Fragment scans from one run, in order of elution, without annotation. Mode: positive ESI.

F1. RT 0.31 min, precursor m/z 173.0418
strong (>30%): 173.0425
medium (5-30%): 126.0741 149.9396 150.9715 155.9760
weak (<5%): 80.9453 84.9591 86.0975 98.0586 102.0532 104.9106 111.0468 111.9880 131.9066 131.9297 132.9613 139.0219 140.0315 143.9806 149.0046 150.0089 153.9785 156.9520 162.0052 165.1140 167.9504 170.0136 171.0760

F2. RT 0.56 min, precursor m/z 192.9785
strong (>30%): 164.9872 192.9786
medium (5-30%): 116.9621 118.9959 132.1029 132.9433 132.9605 133.1052 135.0490 136.0520 146.9337 148.0390 148.9925 149.9579 150.9694 151.9666 153.9585 167.0208 171.9904 173.9615 174.9712 175.9738 186.0759

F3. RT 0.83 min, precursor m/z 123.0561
strong (>30%): 123.0546
medium (5-30%): 78.0341 117.0283

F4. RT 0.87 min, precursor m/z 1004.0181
strong (>30%): 943.9850 944.9822
medium (5-30%): 140.0656 238.1153 303.8235 346.6569 415.0474 423.0061 459.3134 480.9269 535.7342 578.8853 588.8840 592.0179 609.6848 645.7545 658.9508 660.9053 677.9713 764.3577 781.5763 816.0013 823.6912 825.8656 846.7397 855.0034 931.7558 943.9288 996.5343

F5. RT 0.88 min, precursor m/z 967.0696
strong (>30%): 922.0105
medium (5-30%): 185.9512 229.9238 381.9948 421.4483 473.9408 526.9056 543.9382 590.9200 594.5547 657.4056 665.9685 719.4094 723.3118 744.3549 789.9808 922.1109 923.0253 923.9821 927.4773 933.3266
weak (<5%): 359.9826 448.1915 453.9644 508.7129 533.8920 593.7662 684.8082 724.8236 734.8654 769.9781 785.4340 786.6678 919.7845 921.8379 923.7512

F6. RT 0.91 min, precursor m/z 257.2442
strong (>30%): 173.9843
medium (5-30%): 129.0622 132.9619 133.0280 134.9981 142.9537 148.0906 150.9675 153.1245 155.9734 168.9777 173.9582 174.9762 177.0014 181.1314 191.9695 196.9948 210.9876 214.9891 215.9957 223.1683 230.9606 239.1510 249.0255
weak (<5%): 116.9883 154.9420 174.0144 213.0325 223.0429 245.9602 251.9282

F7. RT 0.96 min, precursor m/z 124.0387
strong (>30%): 124.0389
medium (5-30%): 113.9683

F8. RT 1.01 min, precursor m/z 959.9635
strong (>30%): 135.0013 165.9482 299.0590 341.0245 350.9744 448.4312 464.8583 518.4634 591.8165 598.7362 601.8083 645.3853 660.6461 731.2153 766.8049 788.4620 789.9833 816.9463 921.9249 922.0076
medium (5-30%): 503.2000 634.1368 723.8609 926.3322 946.9541 957.9772

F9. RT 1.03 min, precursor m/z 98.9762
strong (>30%): 98.9762

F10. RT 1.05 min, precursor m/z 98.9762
strong (>30%): 98.9763
medium (5-30%): 97.9690 99.0433

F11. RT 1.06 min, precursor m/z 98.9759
strong (>30%): 98.9771
medium (5-30%): 97.9703

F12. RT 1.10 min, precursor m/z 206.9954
strong (>30%): 164.9825 206.9953
medium (5-30%): 126.0288 128.0225 132.9579 141.0331 143.9969 146.9208 146.9934 149.0604 159.9463 160.9645 161.9960 165.0057 176.9889 177.9812 191.0222 196.0171 201.8609
weak (<5%): 132.9939 171.1021

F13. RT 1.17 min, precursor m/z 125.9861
strong (>30%): 84.9598
medium (5-30%): 98.9763 99.0016 114.9624 116.9696 120.9802 123.9418
weak (<5%): 102.9719 112.9675

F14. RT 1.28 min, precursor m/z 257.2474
strong (>30%): 155.9723 173.9831
medium (5-30%): 116.9830 128.9949 132.9569 146.0778 156.9798 157.0595 158.9805 170.9761 172.9740 173.1468 174.9871 175.9808 186.9404 186.9865 191.9769 196.9248 197.0020 209.9869 214.9810 215.9710 216.9718 217.9955 218.9502 234.9408 240.9939 242.9466 255.2365 257.2446
weak (<5%): 239.0391

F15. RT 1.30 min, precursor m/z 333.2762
strong (>30%): 331.2547 333.2781
medium (5-30%): 99.0924 116.9967 135.1149 139.0806 152.0828 153.0300 153.9806 155.0017 159.9801 171.0635 189.1759 193.1064 203.0774 218.9442 224.0787 232.9920 244.0302 269.2288 271.1583 287.2428 290.1016 291.0786 305.8224 307.9618 308.9496 313.0193 317.8634 331.0942

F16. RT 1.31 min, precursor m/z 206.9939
strong (>30%): 164.9857 206.9948
medium (5-30%): 90.9433 117.9685 130.0674 132.9554 136.9535 142.9551 143.9957 144.9461 147.0165 148.9435 158.9783 160.9468 161.0062 162.0072 162.9869 164.0019 164.9651 167.0171 178.9675 181.0105 183.0198 183.9272 184.0250 184.9613 184.9986 191.0409 196.9743 197.0039 197.0361 204.8771
weak (<5%): 189.0118

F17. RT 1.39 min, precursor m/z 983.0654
strong (>30%): 922.0133
medium (5-30%): 132.9870 292.9861 302.9558 319.9362 451.9336 496.0878 500.3667 516.9376 523.1711 565.9736 579.1093 581.7791 604.6850 640.0963 728.7294 789.9472 797.5170 819.9710 921.7469 923.0175
weak (<5%): 125.0355 313.1104 517.9100 584.9572 609.0272 677.8973 677.9880 755.0368 771.3239 922.8847 924.0074 981.3084

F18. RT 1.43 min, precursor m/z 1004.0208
strong (>30%): 943.9908
medium (5-30%): 84.9138 85.0851 305.2402 321.2097 321.9207 487.3966 513.9379 517.2475 541.1409 544.3616 548.8342 627.9796 674.8671 675.7264 692.9089 695.8077 723.2009 728.3362 798.9093 799.6336 837.5862 889.7007 922.0345 945.0019 945.9818
weak (<5%): 566.9863 660.7109 851.9011 927.8839

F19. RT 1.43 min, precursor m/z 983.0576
strong (>30%): 922.0142
medium (5-30%): 80.9505 83.0256 326.9705 334.9338 392.9463 405.9221 406.9946 415.0789 441.9373 511.1863 565.9730 584.4132 657.9526 677.9738 705.5628 710.7995 727.9073 760.3142 799.4215 812.7404 843.5477 848.7470 887.5140 921.8522 922.9165 923.0190
weak (<5%): 317.9394 569.8215 570.9479 617.0654 761.6118 790.1861 917.5165 944.0223 980.3005

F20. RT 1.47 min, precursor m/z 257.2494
strong (>30%): 150.9685 155.9750 173.9839 215.9943
medium (5-30%): 98.9759 111.9852 114.9319 126.0299 132.9558 151.1253 155.9198 168.9788 174.9799 177.0022 182.9501 191.9703 191.9938 192.9776 193.1894 193.9799 197.9998 198.0455 209.9793 214.9830 216.9879 222.9859 223.0424 228.9460 234.0046 234.9480 238.9673 239.0477 239.1194 239.1465 242.1833 257.2462

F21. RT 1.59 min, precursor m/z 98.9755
strong (>30%): 87.0034 98.9772
medium (5-30%): 90.9452 96.0137

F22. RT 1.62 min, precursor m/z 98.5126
strong (>30%): 87.0042 90.9494

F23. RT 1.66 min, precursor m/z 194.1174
strong (>30%): 194.1156
medium (5-30%): 98.9743 121.1034 132.9588 135.0454 149.9364 164.9853 171.9890 179.0151
weak (<5%): 97.9867 124.9635 130.9638 140.9597 146.9718 149.0909 150.9667 152.9644 155.9736 156.9480 159.0787 160.0271 165.9791 167.0296 172.0301 172.9883 173.8651 174.9718 177.0125 178.0955 192.1152

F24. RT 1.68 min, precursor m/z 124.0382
strong (>30%): 124.0381
medium (5-30%): 83.0641 100.9437 106.0656 109.0274 116.9733

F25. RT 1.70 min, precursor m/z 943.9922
strong (>30%): 943.9832
medium (5-30%): 326.9214 337.2008 356.7017 373.2288 378.6713 413.4555 428.8777 431.9401 439.2104 453.1816 457.3310 485.8909 505.4671 552.8256 567.8156 590.8401 626.8060 636.1557 637.9832 638.1639 639.0649 646.9202 655.1559 656.0148 661.6519 698.9658 712.5886 728.4839 740.3143 787.0552 792.6622 796.1451 807.6298 842.5434 857.7053

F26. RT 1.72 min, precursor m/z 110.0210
strong (>30%): 86.0103 87.0043 96.0103 99.0141
medium (5-30%): 78.0000 105.0147 106.0161 110.0242

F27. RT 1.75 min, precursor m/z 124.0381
strong (>30%): 124.0383
medium (5-30%): 80.0401 81.9368 99.9503 106.0638 111.0304 121.0292

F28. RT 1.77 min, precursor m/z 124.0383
strong (>30%): 113.9645 124.0391
medium (5-30%): 97.0451

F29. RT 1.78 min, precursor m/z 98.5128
strong (>30%): 87.0057 90.9492 96.0101
medium (5-30%): 78.0009

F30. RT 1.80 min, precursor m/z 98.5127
strong (>30%): 87.0049
medium (5-30%): 77.9995 88.0035 96.0094

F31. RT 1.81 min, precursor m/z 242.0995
strong (>30%): 242.0973
medium (5-30%): 98.9775 105.0422 113.9592 123.1160 136.9514 140.0024 141.9545 149.0210 151.9741 153.0071 155.9634 158.0131 159.9456 170.9126 175.1002 177.0065 177.9654 178.0212 179.1041 182.0417 195.0080 195.9138 195.9692 200.9748 201.0263 201.9883 204.1348 207.1067 216.9942 218.9825 219.9880 223.1135 232.9498 233.0216
weak (<5%): 240.1283

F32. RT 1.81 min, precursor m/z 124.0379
strong (>30%): 124.0406
medium (5-30%): 79.0278 99.9471 113.9652

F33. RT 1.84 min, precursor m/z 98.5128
strong (>30%): 87.0059 96.0095
medium (5-30%): 78.0034 95.0112 95.9952

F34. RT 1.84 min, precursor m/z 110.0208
strong (>30%): 87.0054 99.0136
medium (5-30%): 77.0086 77.9998 86.0048 96.0100 98.0163 98.9881 100.9435 108.0207

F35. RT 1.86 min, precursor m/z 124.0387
strong (>30%): 124.0380
medium (5-30%): 90.0227 90.9518 100.0290 115.9468

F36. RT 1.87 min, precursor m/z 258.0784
strong (>30%): 133.0313 150.9676 155.9747 173.9847 215.9890 258.0785
medium (5-30%): 113.1048 114.9489 124.9742 126.1698 130.9995 132.9595 153.0901 168.9825 171.0236 172.9692 174.9756 176.9838 187.1462 192.9729 195.0190 197.0055 197.0764 198.0447 198.1201 199.1124 202.0133 202.9973 212.0889 214.9317 223.0500 234.8413 235.9861 240.1100 244.1194 256.1038

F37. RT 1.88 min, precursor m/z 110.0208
strong (>30%): 86.0062 87.0047 96.0087 99.0125
medium (5-30%): 78.0007 98.0149 99.9495

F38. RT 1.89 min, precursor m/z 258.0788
strong (>30%): 155.9703 171.1116 198.1116 215.9885 241.1594
medium (5-30%): 84.0828 100.0808 102.0570 111.9796 116.9870 129.1052 131.0006 132.9587 133.0334 136.0912 150.9688 171.0341 173.9808 174.9801 180.9880 182.0320 192.9483 193.0868 195.0164 196.9269 196.9497 198.9801 211.1131 214.9975 218.9292 222.0871 233.9144 239.1169 240.9726 245.1082 258.0763

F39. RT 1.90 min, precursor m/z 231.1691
strong (>30%): 214.1385 231.1682
medium (5-30%): 83.0902 84.0819 86.0938 95.0845 97.0609 98.9743 114.0902 116.0945 128.0008 132.0816 132.0975 137.9659 148.9810 150.9312 173.9856 184.0356 185.1378 187.1362 189.0530 190.0426 196.0766 201.1196 202.9551 205.9978 206.9250 207.0549 207.1409 209.1361 213.1697 213.8771 220.9771 221.9099
weak (<5%): 79.0554 187.2094

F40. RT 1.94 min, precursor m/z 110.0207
strong (>30%): 87.0053 96.0105
medium (5-30%): 78.0014 82.9965 95.0075 95.0199 99.0128 105.0128 108.0247

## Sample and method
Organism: Mus musculus
Instrument: maXis
Preparation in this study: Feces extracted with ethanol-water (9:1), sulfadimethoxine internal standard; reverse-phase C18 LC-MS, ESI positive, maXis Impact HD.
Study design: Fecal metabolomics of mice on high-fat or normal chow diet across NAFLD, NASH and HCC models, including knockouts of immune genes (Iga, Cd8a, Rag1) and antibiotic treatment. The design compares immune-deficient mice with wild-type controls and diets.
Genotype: wild type
Extract: ethanol-water (9:1)
Time: 11 months
Strain: C57Bl/6
Health: NASH, obesity, HCC
Method: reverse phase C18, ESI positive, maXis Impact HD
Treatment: high-fat diet
Antibiotics: none
Material: feces
Project: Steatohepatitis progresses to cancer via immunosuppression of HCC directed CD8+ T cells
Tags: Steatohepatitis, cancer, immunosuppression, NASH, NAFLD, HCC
